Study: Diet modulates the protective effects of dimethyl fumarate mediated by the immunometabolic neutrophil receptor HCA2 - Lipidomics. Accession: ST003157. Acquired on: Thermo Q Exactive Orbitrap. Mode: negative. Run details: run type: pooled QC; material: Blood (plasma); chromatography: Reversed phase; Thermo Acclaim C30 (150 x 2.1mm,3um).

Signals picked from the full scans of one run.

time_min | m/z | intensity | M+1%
15.06 | 886.654 | 4.5e5 | 48
15.06 | 863.687 | 3.9e5 | 41
15.06 | 769.623 | 3.8e5 | -
15.06 | 822.565 | 2.9e5 | 59
15.06 | 913.667 | 2.8e5 | -
15.06 | 681.619 | 2.6e5 | -
15.06 | 889.620 | 2.6e5 | -
15.06 | 957.603 | 2.3e5 | -
15.06 | 1025.591 | 2.0e5 | 65
15.06 | 984.626 | 2.0e5 | -
15.06 | 1716.286 | 1.9e5 | -
15.06 | 1049.638 | 1.7e5 | -
15.06 | 1052.612 | 1.5e5 | 87
15.06 | 1038.586 | 1.5e5 | 58
15.06 | 1958.256 | 1.4e5 | 113
15.06 | 1851.265 | 1.3e5 | 96
15.06 | 2053.259 | 1.2e5 | -
15.06 | 1594.267 | 1.1e5 | -
15.06 | 1106.571 | 8.8e4 | -
15.06 | 1188.584 | 8.2e4 | -
15.11 | 876.682 | 5.9e5 | 47
15.11 | 916.568 | 5.7e5 | 52
15.11 | 1171.598 | 5.6e5 | 68
15.11 | 1754.295 | 4.3e5 | 98
15.11 | 984.556 | 3.9e5 | 57
15.11 | 1239.584 | 3.5e5 | 59
15.11 | 821.633 | 3.4e5 | 57
15.11 | 1822.282 | 3.3e5 | 92
15.11 | 1567.254 | 3.0e5 | 106
15.11 | 680.620 | 3.0e5 | -
15.11 | 977.591 | 2.8e5 | 57
15.11 | 1307.572 | 2.7e5 | 40
15.11 | 1890.268 | 2.3e5 | 95
15.11 | 875.689 | 1.9e5 | -
15.11 | 981.653 | 1.9e5 | 61
15.11 | 1117.627 | 1.6e5 | -
15.11 | 1120.530 | 1.5e5 | -
15.11 | 1185.614 | 1.2e5 | -
15.11 | 2027.247 | 1.2e5 | -
15.11 | 890.553 | 1.0e5 | -
15.11 | 1093.580 | 9.9e4 | -
15.11 | 1181.552 | 9.6e4 | -
15.11 | 1161.567 | 9.1e4 | -
15.11 | 1188.516 | 9.0e4 | -
15.11 | 1229.556 | 7.5e4 | -
15.18 | 883.693 | 3.0e5 | 69
15.18 | 938.783 | 2.4e5 | -
15.18 | 976.584 | 2.4e5 | -
15.18 | 1052.543 | 2.3e5 | 52
15.18 | 1045.577 | 1.8e5 | 40
15.18 | 1113.565 | 1.6e5 | 47
15.18 | 784.621 | 1.4e5 | -
15.18 | 1375.560 | 1.3e5 | 78
15.18 | 999.571 | 1.2e5 | -
15.18 | 1253.602 | 9.1e4 | -
15.18 | 1207.807 | 7.8e4 | -
15.18 | 1321.588 | 7.5e4 | -
15.23 | 868.690 | 5.7e5 | 61
15.23 | 936.674 | 5.4e5 | 64
15.23 | 707.596 | 4.3e5 | -
15.23 | 680.577 | 3.7e5 | 43
15.23 | 1641.338 | 3.6e5 | 118
15.23 | 912.634 | 2.8e5 | 46
15.23 | 1058.637 | 2.7e5 | 67
15.23 | 972.570 | 2.0e5 | -
15.23 | 896.681 | 1.7e5 | 59
15.23 | 734.632 | 1.7e5 | 58
15.23 | 654.606 | 1.4e5 | 51
15.23 | 980.622 | 1.4e5 | -
15.23 | 855.594 | 1.3e5 | -
15.23 | 1126.626 | 1.2e5 | -
15.23 | 1044.571 | 1.1e5 | -
15.23 | 1667.352 | 1.1e5 | -
15.23 | 803.565 | 1.0e5 | -
15.23 | 805.583 | 1.0e5 | -
15.23 | 1443.548 | 9.2e4 | -
15.23 | 1048.607 | 7.9e4 | -
15.23 | 1005.668 | 7.3e4 | -
15.23 | 943.651 | 5.7e4 | -
15.27 | 1239.832 | 3.7e5 | 59
15.27 | 772.588 | 2.9e5 | 50
15.27 | 996.615 | 2.6e5 | -
15.27 | 1193.826 | 1.8e5 | 69
15.27 | 1064.603 | 1.6e5 | 57
15.27 | 1132.589 | 1.2e5 | -
15.27 | 1200.576 | 9.8e4 | -
15.27 | 746.572 | 9.1e4 | -
15.27 | 1324.562 | 6.0e4 | -
15.27 | 700.611 | 5.2e4 | -
15.27 | 951.682 | 4.5e4 | -
15.31 | 776.562 | 2.1e5 | 56
15.31 | 994.730 | 1.8e5 | 69
15.31 | 1308.823 | 6.0e4 | -
15.35 | 726.627 | 1.1e5 | 58
15.35 | 824.664 | 7.5e4 | -
15.39 | 804.595 | 8.1e5 | 57
15.39 | 824.581 | 7.1e5 | 52
15.39 | 832.611 | 2.5e5 | 44
15.39 | 1028.547 | 1.8e5 | 47
15.39 | 872.583 | 1.3e5 | 62
15.39 | 794.608 | 9.6e4 | 51
15.39 | 1164.520 | 9.1e4 | 56
15.39 | 902.523 | 6.2e4 | -
15.39 | 352.854 | 6.0e4 | -
15.43 | 872.687 | 8.0e5 | 57
15.43 | 964.634 | 5.9e5 | 51
15.43 | 664.591 | 4.8e5 | 47
15.43 | 750.547 | 3.7e5 | 48
15.43 | 1076.837 | 3.7e5 | 66
15.43 | 618.584 | 3.1e5 | 42
15.43 | 892.569 | 3.0e5 | 47
15.43 | 842.675 | 2.9e5 | 50
15.43 | 960.557 | 2.6e5 | 45
15.43 | 882.579 | 2.5e5 | 45
15.43 | 1032.621 | 1.9e5 | 58
15.43 | 950.567 | 1.6e5 | -
15.43 | 910.598 | 1.6e5 | -
15.43 | 944.559 | 1.4e5 | -
15.43 | 946.556 | 1.4e5 | -
15.43 | 765.606 | 1.4e5 | -
15.43 | 928.581 | 1.4e5 | -
15.43 | 978.646 | 1.3e5 | 85
15.43 | 927.577 | 1.3e5 | -
15.43 | 912.597 | 1.2e5 | -
15.43 | 620.600 | 1.2e5 | -
15.43 | 1096.533 | 1.1e5 | -
15.43 | 905.683 | 9.5e4 | -
15.43 | 654.562 | 9.4e4 | -
15.43 | 1100.610 | 8.5e4 | -
15.43 | 940.572 | 7.8e4 | -
15.43 | 1018.557 | 4.7e4 | -
15.43 | 311.202 | 4.7e4 | -
15.47 | 814.680 | 7.7e5 | 55
15.47 | 910.658 | 6.4e5 | 55
15.47 | 912.672 | 3.5e5 | -
15.47 | 968.714 | 3.0e5 | 65
15.47 | 866.630 | 2.8e5 | 65
15.47 | 890.630 | 1.7e5 | 48
15.47 | 1279.619 | 9.9e4 | -
15.47 | 1036.702 | 9.4e4 | -
15.47 | 880.691 | 8.7e4 | -
15.47 | 857.764 | 6.6e4 | -
15.47 | 934.618 | 6.4e4 | -
15.47 | 1114.623 | 6.4e4 | -
15.47 | 852.652 | 6.3e4 | -
15.47 | 1046.634 | 6.1e4 | 62
15.47 | 2010.284 | 4.9e4 | -
15.47 | 798.605 | 4.4e4 | -
15.47 | 481.463 | 3.7e4 | -
15.52 | 1062.644 | 4.5e5 | 61
15.52 | 1130.631 | 3.1e5 | 66
15.52 | 1265.602 | 2.8e5 | 60
15.52 | 894.662 | 2.4e5 | 61
15.52 | 1334.593 | 1.4e5 | 67
15.52 | 1003.609 | 1.3e5 | 65
15.52 | 1402.581 | 1.0e5 | 72
15.52 | 1139.584 | 8.2e4 | -
15.52 | 1119.598 | 7.9e4 | -
15.52 | 1470.569 | 7.0e4 | -
15.52 | 851.660 | 6.8e4 | -
15.52 | 1207.572 | 6.6e4 | 59
15.52 | 1738.340 | 6.5e4 | -
15.52 | 1187.585 | 6.2e4 | -
15.52 | 1078.625 | 6.0e4 | -
15.52 | 1275.557 | 5.6e4 | -
15.52 | 1255.570 | 5.3e4 | -
15.52 | 1806.326 | 5.2e4 | 92
15.52 | 1323.560 | 5.1e4 | -
15.52 | 1011.646 | 4.8e4 | -
15.52 | 1876.328 | 4.3e4 | -
15.52 | 1141.592 | 4.3e4 | -
15.52 | 1189.590 | 4.2e4 | -
15.52 | 1017.624 | 4.2e4 | -
15.52 | 1391.547 | 4.1e4 | 77
15.52 | 1123.609 | 3.8e4 | -
15.52 | 1343.543 | 3.8e4 | -
15.52 | 1191.598 | 3.7e4 | -
15.55 | 814.600 | 1.7e5 | 54
15.55 | 1161.738 | 1.2e5 | 70
15.55 | 686.426 | 1.0e5 | -
15.55 | 658.395 | 8.8e4 | -
15.55 | 498.785 | 8.7e4 | -
15.55 | 512.801 | 8.6e4 | -
15.55 | 1071.595 | 8.1e4 | -
15.55 | 944.676 | 6.9e4 | -
15.55 | 666.603 | 6.4e4 | 61
15.55 | 841.618 | 4.9e4 | -
15.55 | 336.859 | 4.8e4 | -
15.55 | 514.801 | 4.6e4 | -
15.55 | 962.650 | 3.9e4 | -
15.55 | 526.817 | 3.9e4 | -
15.55 | 677.402 | 3.7e4 | -
15.55 | 908.679 | 3.7e4 | -
15.59 | 1146.614 | 6.0e4 | -
15.59 | 500.785 | 4.4e4 | -
15.59 | 938.649 | 4.0e4 | -
15.59 | 1257.579 | 3.7e4 | -
15.62 | 1333.590 | 2.2e5 | -
15.62 | 1199.627 | 1.7e5 | 39
15.62 | 1401.577 | 1.6e5 | -
15.62 | 1267.614 | 1.1e5 | -
15.62 | 1469.566 | 1.0e5 | -
15.62 | 1537.554 | 7.4e4 | 77
15.62 | 1187.754 | 6.8e4 | 70
15.62 | 1551.568 | 5.2e4 | -
15.62 | 1605.543 | 4.8e4 | 93
15.62 | 1282.588 | 4.5e4 | -
15.62 | 1336.610 | 4.4e4 | -
15.62 | 1055.623 | 4.1e4 | -
15.62 | 1619.554 | 3.8e4 | -
15.65 | 1564.910 | 1.5e5 | 83
15.65 | 792.594 | 1.2e5 | 60
15.65 | 1383.875 | 1.0e5 | 83
15.65 | 1632.895 | 6.8e4 | 87
15.65 | 673.379 | 6.2e4 | -
15.65 | 1347.606 | 6.1e4 | -
15.65 | 1483.582 | 5.5e4 | 61
15.65 | 957.743 | 3.8e4 | -
15.65 | 630.563 | 3.8e4 | -
15.68 | 640.591 | 1.2e5 | 54
15.68 | 594.585 | 8.3e4 | 41
15.68 | 1451.864 | 4.9e4 | 95
15.72 | 806.610 | 8.6e5 | 51
15.72 | 700.604 | 7.3e5 | -
15.72 | 727.624 | 4.4e5 | 46
15.72 | 864.615 | 1.9e5 | 53
15.72 | 1007.671 | 1.8e5 | 61
15.72 | 754.660 | 1.6e5 | 50
15.72 | 703.608 | 1.1e5 | 32
15.72 | 778.620 | 1.0e5 | 50
15.72 | 942.585 | 9.3e4 | -
15.72 | 958.811 | 7.4e4 | 63
15.72 | 944.717 | 7.0e4 | -
15.72 | 1039.725 | 6.6e4 | 81
15.72 | 826.530 | 5.2e4 | -
15.72 | 1078.561 | 4.9e4 | 73
15.72 | 842.630 | 4.7e4 | -
15.72 | 1011.577 | 4.3e4 | -
15.72 | 932.603 | 3.9e4 | -
15.72 | 870.706 | 3.8e4 | -
15.76 | 886.658 | 8.0e5 | 55
15.76 | 782.610 | 7.3e5 | 50
15.76 | 833.678 | 6.9e5 | 47
15.76 | 939.683 | 3.7e5 | 52
15.76 | 1036.756 | 2.9e5 | 61
15.76 | 752.563 | 2.4e5 | 46
15.76 | 637.591 | 2.4e5 | -
15.76 | 874.598 | 1.6e5 | 65
15.76 | 850.598 | 1.6e5 | 54
15.76 | 901.666 | 1.6e5 | 43
15.76 | 1075.659 | 1.6e5 | 56
15.76 | 811.671 | 1.5e5 | -
15.76 | 970.731 | 1.4e5 | 54
15.76 | 726.547 | 1.3e5 | 52
15.76 | 954.646 | 1.3e5 | 64
15.76 | 1143.645 | 1.2e5 | 60
15.76 | 990.750 | 1.1e5 | 75
15.76 | 591.586 | 9.8e4 | 35
15.76 | 654.582 | 9.6e4 | 27
15.76 | 1211.634 | 9.6e4 | 63
15.76 | 773.656 | 9.3e4 | 56
15.76 | 1022.634 | 8.4e4 | 51
15.76 | 969.653 | 8.1e4 | 44
15.76 | 918.587 | 7.6e4 | 54
15.76 | 828.532 | 6.8e4 | 49
15.76 | 1090.620 | 5.7e4 | 60
15.76 | 1280.622 | 5.7e4 | -
15.76 | 1415.596 | 5.6e4 | -
15.76 | 826.637 | 5.6e4 | -
15.76 | 627.562 | 4.8e4 | -
15.76 | 1037.640 | 4.8e4 | 66
15.76 | 1348.610 | 4.6e4 | -
15.76 | 1158.609 | 4.2e4 | -
15.76 | 1105.625 | 3.8e4 | -
15.80 | 854.676 | 9.3e5 | 56
15.80 | 678.607 | 4.3e5 | 46
15.80 | 808.670 | 3.5e5 | 64
15.80 | 632.601 | 2.9e5 | 43
15.80 | 695.597 | 1.3e5 | -
15.80 | 668.578 | 1.3e5 | -
15.80 | 744.595 | 1.1e5 | 43
15.80 | 922.660 | 1.1e5 | 57
15.80 | 1104.744 | 8.6e4 | 63
15.80 | 692.622 | 7.1e4 | -
15.80 | 924.675 | 5.9e4 | -
15.80 | 885.713 | 5.8e4 | -
15.80 | 986.574 | 4.8e4 | -
15.80 | 670.580 | 4.4e4 | -
15.80 | 1054.563 | 4.3e4 | -
15.83 | 812.666 | 3.1e5 | 52
15.83 | 856.625 | 1.8e5 | 52
15.83 | 892.647 | 9.3e4 | 54
15.83 | 875.658 | 6.5e4 | -
15.83 | 640.537 | 4.3e4 | -
15.86 | 816.615 | 4.3e5 | 48
15.86 | 790.600 | 1.0e5 | 52
15.86 | 884.603 | 8.3e4 | 46
15.86 | 918.663 | 6.2e4 | 57
15.86 | 662.612 | 5.0e4 | -
15.86 | 952.590 | 4.7e4 | -
15.86 | 598.855 | 4.6e4 | -
15.86 | 510.882 | 4.6e4 | -
15.89 | 674.588 | 8.8e5 | 45
15.89 | 701.608 | 6.6e5 | 48
15.89 | 752.604 | 1.3e5 | 53
15.89 | 802.516 | 9.2e4 | -
15.89 | 698.631 | 7.7e4 | -
15.89 | 1010.573 | 6.5e4 | -
15.89 | 768.555 | 4.8e4 | -
15.89 | 798.599 | 4.6e4 | -
15.92 | 1059.595 | 1.1e5 | 67
15.92 | 800.517 | 9.7e4 | -
15.92 | 1013.678 | 6.2e4 | 78
15.92 | 817.679 | 6.2e4 | -
15.92 | 766.556 | 5.2e4 | -
15.92 | 1399.537 | 4.4e4 | -
15.96 | 877.703 | 7.6e5 | 49
15.96 | 958.684 | 3.4e5 | 60
15.96 | 780.594 | 3.0e5 | 53
15.96 | 796.669 | 2.8e5 | -
15.96 | 880.666 | 2.2e5 | 48
15.96 | 932.795 | 1.7e5 | 68
15.96 | 784.669 | 1.6e5 | -
15.96 | 946.692 | 1.5e5 | 53
15.96 | 991.609 | 1.4e5 | 54
15.96 | 945.689 | 1.3e5 | -
15.96 | 1026.673 | 1.2e5 | 57
15.96 | 1127.584 | 1.1e5 | 56
15.96 | 1379.548 | 1.0e5 | 68
15.96 | 1094.666 | 8.0e4 | -
15.96 | 669.581 | 8.0e4 | -
15.96 | 1263.558 | 7.9e4 | 60
15.96 | 1195.568 | 7.0e4 | 99
15.96 | 1331.544 | 6.1e4 | -
15.96 | 1005.623 | 5.8e4 | 64
15.96 | 1081.667 | 5.5e4 | -
15.96 | 352.854 | 4.8e4 | -
15.96 | 514.801 | 4.0e4 | -
15.96 | 1141.596 | 3.8e4 | -
15.96 | 1014.595 | 3.8e4 | -
15.99 | 1253.601 | 7.5e5 | 59
15.99 | 1321.589 | 5.4e5 | 62
15.99 | 1389.576 | 3.9e5 | 56
15.99 | 652.590 | 3.9e5 | 44
15.99 | 868.690 | 3.6e5 | 45
15.99 | 1646.353 | 3.4e5 | 112
15.99 | 1714.339 | 3.1e5 | 103
15.99 | 1782.326 | 2.9e5 | 98
15.99 | 830.674 | 2.8e5 | -
15.99 | 1457.564 | 2.8e5 | 52
15.99 | 606.584 | 2.6e5 | 44
15.99 | 1850.311 | 2.5e5 | 131
15.99 | 903.637 | 2.4e5 | 53
15.99 | 971.623 | 2.3e5 | 58
15.99 | 1063.654 | 2.3e5 | 52
15.99 | 1199.630 | 2.3e5 | 50
15.99 | 1107.599 | 2.3e5 | 54
15.99 | 1918.301 | 2.3e5 | 122
15.99 | 1131.642 | 2.2e5 | 73
15.99 | 1039.612 | 2.2e5 | 55
15.99 | 995.667 | 2.1e5 | 56
15.99 | 862.668 | 2.0e5 | 52
15.99 | 1986.286 | 1.9e5 | 111
15.99 | 1525.552 | 1.9e5 | 57
15.99 | 2054.274 | 1.8e5 | 94
15.99 | 896.677 | 1.8e5 | 64
15.99 | 998.643 | 1.8e5 | 42
15.99 | 794.608 | 1.7e5 | 55
15.99 | 1134.617 | 1.7e5 | 56
15.99 | 1335.605 | 1.6e5 | 68
15.99 | 836.653 | 1.4e5 | -
15.99 | 928.683 | 1.4e5 | 30
15.99 | 1066.627 | 1.4e5 | 53
15.99 | 1243.574 | 1.3e5 | 62
15.99 | 2122.261 | 1.3e5 | 115
15.99 | 889.705 | 1.3e5 | -
15.99 | 837.647 | 1.3e5 | 38
15.99 | 1311.560 | 1.2e5 | 49
15.99 | 1221.822 | 1.2e5 | 63
15.99 | 1202.603 | 1.2e5 | 58
15.99 | 1270.587 | 1.0e5 | 58
15.99 | 1539.570 | 9.8e4 | 62
15.99 | 2190.246 | 9.4e4 | 103
15.99 | 1025.678 | 8.4e4 | -
15.99 | 840.615 | 8.0e4 | -
15.99 | 907.686 | 7.6e4 | -
15.99 | 1447.536 | 7.2e4 | 70
15.99 | 796.624 | 7.2e4 | -
15.99 | 1161.652 | 7.0e4 | 67
15.99 | 848.579 | 6.9e4 | -
15.99 | 1406.565 | 6.6e4 | 92
15.99 | 1515.524 | 6.5e4 | 56
15.99 | 642.562 | 6.4e4 | -
15.99 | 1111.607 | 6.4e4 | -
15.99 | 975.636 | 6.3e4 | -
15.99 | 957.690 | 6.2e4 | -
15.99 | 2258.232 | 6.2e4 | -
15.99 | 776.562 | 6.1e4 | -
15.99 | 786.601 | 6.0e4 | -
15.99 | 2001.303 | 5.6e4 | -
